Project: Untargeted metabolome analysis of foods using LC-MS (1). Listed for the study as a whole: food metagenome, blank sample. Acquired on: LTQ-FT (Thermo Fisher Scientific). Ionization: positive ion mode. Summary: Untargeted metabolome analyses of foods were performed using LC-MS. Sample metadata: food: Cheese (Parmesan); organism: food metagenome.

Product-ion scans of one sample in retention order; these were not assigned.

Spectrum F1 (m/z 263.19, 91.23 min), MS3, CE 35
70.267=45 95.152=29 107.082=27 109.125=26 120.955=66 123.062=32 133.181=31 137.050=36 147.134=52 151.172=29 161.080=205 163.241=105 175.222=130 179.109=61 181.245=67 189.049=172 245.240=1000 252.291=37

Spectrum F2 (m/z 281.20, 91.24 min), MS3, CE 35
111.105=24 114.838=45 152.923=178 153.759=46 169.329=88 182.740=64 196.897=92 200.960=29 245.119=486 263.166=1000 266.917=196

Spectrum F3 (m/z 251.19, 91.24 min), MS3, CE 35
77.361=45 80.892=37 123.085=27 149.009=67 163.115=68 177.159=58 207.390=44 233.281=1000

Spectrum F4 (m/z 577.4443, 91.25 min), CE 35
211.224=75 299.093=62 321.085=165 327.273=321 349.378=448 355.355=104 377.453=111 383.332=105 405.285=334 411.386=210 433.364=204 439.533=736 447.441=55 461.395=1000 504.764=72 533.637=43 559.247=400 561.537=42

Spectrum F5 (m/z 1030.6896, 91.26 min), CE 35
469.402=26 573.125=101 617.648=41 661.094=81 848.887=37 901.860=35 907.356=51 944.052=29 969.696=61 1013.493=1000

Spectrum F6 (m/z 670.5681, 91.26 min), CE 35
269.913=31 353.250=23 355.437=343 365.418=45 383.335=222 397.266=394 411.260=35 425.449=412 485.451=21 507.597=24 537.353=134 538.012=53 558.964=65 565.476=1000 634.477=38 639.592=25 653.003=709 653.744=50

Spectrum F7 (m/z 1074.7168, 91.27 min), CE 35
377.215=50 474.170=25 484.064=69 530.405=72 602.127=47 608.477=156 859.196=47 926.496=65 970.453=224 1014.275=59 1039.632=124 1040.458=282 1057.449=585 1058.486=1000

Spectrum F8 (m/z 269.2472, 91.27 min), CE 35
149.142=27 157.055=36 170.983=38 185.134=56 199.148=56 213.049=60 233.218=202 251.138=1000

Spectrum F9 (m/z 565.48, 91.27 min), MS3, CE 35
156.386=418 178.756=187 189.145=180 235.020=100 245.704=368 263.371=706 281.309=1000 340.257=117

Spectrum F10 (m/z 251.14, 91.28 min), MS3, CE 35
95.144=22 120.877=22 136.981=43 148.980=57 163.124=28 233.267=1000

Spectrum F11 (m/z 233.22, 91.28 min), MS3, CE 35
79.731=313 121.054=201 122.999=344 135.014=629 148.901=1000 163.283=796 164.687=256 177.150=201 215.345=234

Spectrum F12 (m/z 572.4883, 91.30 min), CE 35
299.285=185 327.312=511 355.306=212 383.338=324 411.423=231 439.421=1000 467.536=30 553.688=40 554.404=55

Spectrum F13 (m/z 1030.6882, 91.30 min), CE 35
291.197=43 335.147=38 353.000=26 395.230=24 520.925=40 555.206=108 887.962=21 925.155=64 968.973=29 1012.744=71 1013.512=1000

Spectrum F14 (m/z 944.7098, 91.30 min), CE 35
266.188=213 526.178=156 554.068=166 588.514=212 602.402=117 603.008=213 616.553=93 645.282=188 674.691=144 688.632=288 721.545=125 781.237=329 837.983=131 839.314=100 856.888=167 924.690=103 926.500=787 927.631=1000

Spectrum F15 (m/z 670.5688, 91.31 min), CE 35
201.760=31 306.735=24 330.176=45 355.284=231 397.479=174 425.406=496 481.356=28 507.563=21 509.719=20 537.372=267 557.998=28 565.603=1000 567.670=48 611.044=89 639.464=39 652.894=280 653.501=107

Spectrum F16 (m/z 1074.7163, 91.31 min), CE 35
317.793=49 336.288=47 350.901=74 353.414=48 384.401=97 386.075=48 397.238=49 447.273=67 467.037=64 529.328=73 617.063=96 687.966=53 705.480=97 838.399=73 1014.368=67 1057.314=636 1057.948=279 1058.577=1000

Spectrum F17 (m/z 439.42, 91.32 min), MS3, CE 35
127.040=188 136.975=207 155.097=1000 183.109=795 193.103=196 211.059=964 229.284=81 239.157=368 319.379=85

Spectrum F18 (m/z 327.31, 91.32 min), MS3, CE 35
98.810=209 127.049=24 154.969=1000 228.877=45 302.450=45

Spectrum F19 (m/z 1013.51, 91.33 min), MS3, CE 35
700.484=1000

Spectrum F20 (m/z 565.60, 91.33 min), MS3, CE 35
178.922=256 211.078=449 225.359=371 242.095=1000 253.459=233 280.836=645 285.136=716 312.700=376 389.318=580

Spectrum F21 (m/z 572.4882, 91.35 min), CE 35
299.326=197 327.237=606 355.347=173 383.365=281 411.311=189 439.380=1000 554.399=31

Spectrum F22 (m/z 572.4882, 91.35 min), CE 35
299.298=192 300.294=39 327.271=627 328.353=131 355.326=229 356.334=56 383.364=352 384.416=103 411.323=222 412.393=62 439.427=1000 440.420=324 538.610=26 555.442=25

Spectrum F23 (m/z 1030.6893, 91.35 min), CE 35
323.062=89 335.192=41 387.478=28 425.457=30 467.181=22 475.074=38 679.716=23 703.211=60 712.168=93 749.463=59 775.549=35 819.458=31 887.144=59 907.403=41 925.540=95 969.388=102 998.806=49 1013.393=1000

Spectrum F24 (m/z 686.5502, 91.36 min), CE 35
253.020=110 296.111=212 355.385=1000 383.424=911 402.471=179 426.271=215 521.629=386 538.447=164 549.595=438 565.530=254 566.483=524 567.685=235 614.401=147 637.555=982 650.494=183 652.665=234 654.880=150 668.346=424

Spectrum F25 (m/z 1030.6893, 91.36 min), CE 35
309.136=41 336.204=31 397.066=46 423.283=41 467.250=33 529.384=59 554.983=36 557.044=72 559.765=42 576.512=45 661.424=50 680.312=42 686.855=38 794.438=30 926.647=38 970.283=33 1013.406=186 1014.396=1000

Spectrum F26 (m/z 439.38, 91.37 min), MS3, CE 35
137.200=268 151.231=172 155.104=685 183.009=383 193.078=161 211.129=1000 239.507=142 241.495=427 388.329=359

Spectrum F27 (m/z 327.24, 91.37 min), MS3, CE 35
98.815=219 112.613=22 126.674=58 154.987=1000

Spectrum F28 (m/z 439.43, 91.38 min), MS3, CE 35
126.959=78 137.027=93 155.275=166 183.009=191 210.951=1000 239.059=97 421.728=106

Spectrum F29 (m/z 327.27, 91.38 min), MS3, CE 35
95.175=83 98.876=1000 136.828=336 155.108=233

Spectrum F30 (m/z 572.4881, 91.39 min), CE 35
299.278=168 327.296=653 355.394=113 383.400=328 411.420=240 421.326=24 439.432=1000 467.491=24 554.433=24

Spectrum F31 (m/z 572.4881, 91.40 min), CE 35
299.226=217 300.199=56 327.279=708 328.334=191 355.389=174 356.429=41 383.313=411 384.312=155 411.411=227 412.492=78 439.453=1000 440.419=497 555.310=35

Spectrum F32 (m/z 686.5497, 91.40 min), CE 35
355.430=870 356.351=245 383.341=505 397.462=148 409.132=248 411.320=103 431.653=132 437.356=149 444.233=91 521.325=622 537.750=136 549.513=1000 565.697=363 566.684=654 567.582=149 634.651=210 637.653=971 668.570=103

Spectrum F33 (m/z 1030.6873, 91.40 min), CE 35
309.160=58 319.341=74 353.012=32 366.806=101 441.265=102 485.407=40 573.086=63 574.144=45 617.394=33 688.131=39 749.245=50 750.389=47 771.694=117 926.651=78 993.479=147 996.192=84 1013.415=169 1014.462=1000

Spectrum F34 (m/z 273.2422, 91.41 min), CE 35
181.057=58 194.861=83 203.021=58 210.946=621 217.002=125 227.071=206 254.909=1000 258.202=79

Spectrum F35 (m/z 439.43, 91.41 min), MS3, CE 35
137.072=100 151.135=37 155.072=232 156.978=34 179.282=149 210.979=1000 239.118=34 267.275=53

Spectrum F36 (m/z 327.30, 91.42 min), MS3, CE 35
98.975=204 126.665=173 137.018=274 154.974=1000 183.179=22 229.508=41

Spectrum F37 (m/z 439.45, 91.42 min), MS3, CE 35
136.981=56 155.207=800 165.164=62 182.984=1000 193.359=106 210.908=685 212.264=319 238.976=68

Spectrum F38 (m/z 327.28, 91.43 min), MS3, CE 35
99.002=183 126.867=122 137.097=62 148.820=27 155.004=1000

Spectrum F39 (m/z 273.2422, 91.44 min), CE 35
135.146=326 180.101=67 216.828=60 228.273=108 232.019=150 235.199=99 252.900=61 255.083=1000 259.253=32

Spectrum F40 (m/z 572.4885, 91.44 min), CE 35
299.216=319 300.216=66 327.315=640 355.314=220 356.389=109 383.329=388 384.402=124 411.381=184 412.481=119 439.453=1000 440.514=575 554.856=28 564.759=24

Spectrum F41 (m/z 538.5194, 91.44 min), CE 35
215.248=23 429.273=21 474.659=215 475.469=103 476.164=23 500.445=30 502.465=20 520.504=1000

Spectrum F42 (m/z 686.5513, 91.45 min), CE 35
331.241=192 355.342=608 397.089=137 409.484=154 437.355=203 495.115=87 521.492=393 532.523=63 542.709=187 549.678=788 551.453=198 566.555=771 567.762=63 599.856=174 637.760=1000 655.649=184 667.772=115 668.799=462

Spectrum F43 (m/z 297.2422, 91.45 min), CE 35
153.030=33 183.036=29 239.047=30 243.200=25 261.214=33 279.291=1000

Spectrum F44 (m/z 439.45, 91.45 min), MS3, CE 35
154.858=498 183.050=509 211.117=1000 239.034=170

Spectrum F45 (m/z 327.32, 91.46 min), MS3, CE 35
94.820=37 98.882=167 155.049=1000

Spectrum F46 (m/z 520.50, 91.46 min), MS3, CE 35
236.184=89 252.130=68 252.920=32 264.293=1000 282.376=153 461.501=80 490.433=156 502.508=617

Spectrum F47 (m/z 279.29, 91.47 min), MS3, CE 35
80.940=68 95.095=109 109.062=88 121.115=77 123.106=56 137.190=60 147.064=95 149.025=55 163.172=84 172.964=79 177.131=51 179.150=121 201.215=67 207.157=122 221.350=72 223.211=122 243.270=834 261.201=1000

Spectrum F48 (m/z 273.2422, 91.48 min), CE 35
129.099=240 162.973=208 166.933=66 181.088=120 228.137=164 245.126=231 254.996=1000 255.920=381

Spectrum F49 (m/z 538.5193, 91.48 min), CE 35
199.074=32 251.772=22 267.712=25 475.006=220 475.836=28 490.093=21 520.561=1000

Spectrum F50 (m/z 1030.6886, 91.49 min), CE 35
319.217=26 353.282=40 440.986=29 442.411=31 485.142=27 543.399=86 558.768=49 661.094=73 705.313=106 706.417=70 750.454=42 756.733=52 760.670=22 858.941=33 939.444=62 969.487=24 1013.774=441 1014.543=1000

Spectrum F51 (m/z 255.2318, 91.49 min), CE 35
143.046=30 157.076=77 171.073=80 185.155=68 199.013=65 213.028=27 219.172=225 237.143=1000

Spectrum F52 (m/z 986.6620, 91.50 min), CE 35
291.247=126 335.275=26 352.921=49 363.346=29 387.199=29 397.411=64 485.274=100 529.535=34 557.336=34 617.013=54 661.309=29 705.661=50 863.295=41 925.383=63 950.891=33 969.445=1000

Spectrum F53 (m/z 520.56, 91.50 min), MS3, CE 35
186.425=33 211.030=38 236.267=29 256.485=39 264.367=1000 282.461=77 308.483=29 461.346=91 490.344=103 502.330=881

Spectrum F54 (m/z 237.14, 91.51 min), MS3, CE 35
109.076=34 123.089=26 135.102=30 137.040=43 149.093=58 163.138=85 165.202=36 176.940=29 219.244=1000

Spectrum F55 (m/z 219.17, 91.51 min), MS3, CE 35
81.005=131 82.929=90 92.992=46 95.102=234 96.990=162 108.759=217 121.022=226 123.024=380 135.046=546 137.214=40 149.206=612 163.172=1000

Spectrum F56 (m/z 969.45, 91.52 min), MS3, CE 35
618.412=448 659.444=446 814.004=1000

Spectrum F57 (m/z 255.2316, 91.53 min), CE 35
156.989=43 171.074=59 185.082=71 199.097=51 219.199=183 237.141=1000

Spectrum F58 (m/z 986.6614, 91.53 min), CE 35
291.152=29 317.656=53 355.274=32 379.224=32 423.336=46 441.188=38 466.822=66 469.496=37 513.468=73 601.291=46 661.553=104 705.469=43 749.309=57 799.588=32 843.424=31 881.576=44 969.353=1000 969.998=56

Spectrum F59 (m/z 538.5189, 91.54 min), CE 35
294.719=28 453.280=30 474.809=318 478.374=25 497.259=21 520.461=1000

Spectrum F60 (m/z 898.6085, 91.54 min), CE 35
291.291=115 292.850=25 304.785=33 333.121=45 367.099=57 387.208=31 397.283=53 485.281=50 510.746=46 513.278=21 573.226=64 755.484=22 793.557=62 837.592=23 881.404=1000

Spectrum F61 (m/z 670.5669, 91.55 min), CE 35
310.224=46 355.368=269 383.327=201 397.286=285 411.300=40 425.451=459 465.557=43 537.414=403 556.875=35 565.570=1000 593.568=22 617.603=34 635.373=32 652.535=463 653.289=461

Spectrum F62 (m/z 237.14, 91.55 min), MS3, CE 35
108.994=36 123.004=32 135.083=36 137.053=38 149.009=54 163.155=53 219.224=1000

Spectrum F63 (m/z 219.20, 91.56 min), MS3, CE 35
64.197=24 66.832=26 80.923=190 93.021=117 94.882=54 106.998=99 108.898=70 121.123=276 123.160=167 135.050=506 137.187=81 149.107=1000 150.777=55 159.004=31 163.118=527 177.139=288 201.270=22

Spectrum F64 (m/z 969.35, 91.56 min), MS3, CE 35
578.198=1000

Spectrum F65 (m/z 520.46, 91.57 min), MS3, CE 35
236.351=96 264.292=1000 282.205=64 490.713=29 502.264=221 502.964=27

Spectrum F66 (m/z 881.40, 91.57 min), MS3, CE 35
289.482=427 333.066=733 333.971=604 338.345=737 485.259=233 863.279=1000

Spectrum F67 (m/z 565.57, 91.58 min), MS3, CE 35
253.100=302 263.367=1000 281.252=341 525.063=194

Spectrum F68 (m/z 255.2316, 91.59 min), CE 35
142.985=28 153.129=25 157.054=47 170.980=73 185.029=69 199.082=68 213.096=24 219.206=216 237.174=1000

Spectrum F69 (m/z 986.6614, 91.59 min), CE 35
291.083=44 309.224=44 317.130=40 361.441=21 379.248=29 441.381=25 475.320=31 485.272=64 557.200=20 573.336=33 599.211=50 639.911=20 661.122=47 687.486=28 749.351=52 863.198=23 925.371=55 969.434=1000

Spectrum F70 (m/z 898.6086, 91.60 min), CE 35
291.331=63 309.217=36 343.052=29 350.929=29 431.479=33 441.291=20 467.184=23 661.194=22 755.081=31 881.325=1000

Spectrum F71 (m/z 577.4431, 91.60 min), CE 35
265.049=60 321.292=345 333.200=31 349.302=513 355.222=115 377.447=184 383.439=131 405.191=281 411.322=86 415.261=34 432.495=45 433.457=302 439.416=826 442.148=31 461.385=1000 541.336=68 559.208=392 560.575=48

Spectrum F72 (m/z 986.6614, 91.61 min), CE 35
292.323=76 333.098=116 334.056=67 353.243=111 386.835=59 520.347=87 528.911=94 573.059=319 599.022=54 646.497=311 661.287=71 705.330=117 838.267=115 880.985=60 925.267=80 926.479=87 969.452=1000 970.540=956

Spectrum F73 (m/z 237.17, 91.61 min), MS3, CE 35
109.088=26 123.150=40 135.031=51 137.025=28 138.928=21 149.062=60 163.176=44 164.924=22 177.159=22 219.246=1000

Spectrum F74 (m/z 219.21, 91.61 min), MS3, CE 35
54.482=29 79.048=26 81.003=141 92.805=55 95.260=23 107.056=162 109.149=166 121.126=353 123.169=125 135.065=582 137.094=126 138.823=27 149.029=1000 151.074=72 163.181=964 177.141=81
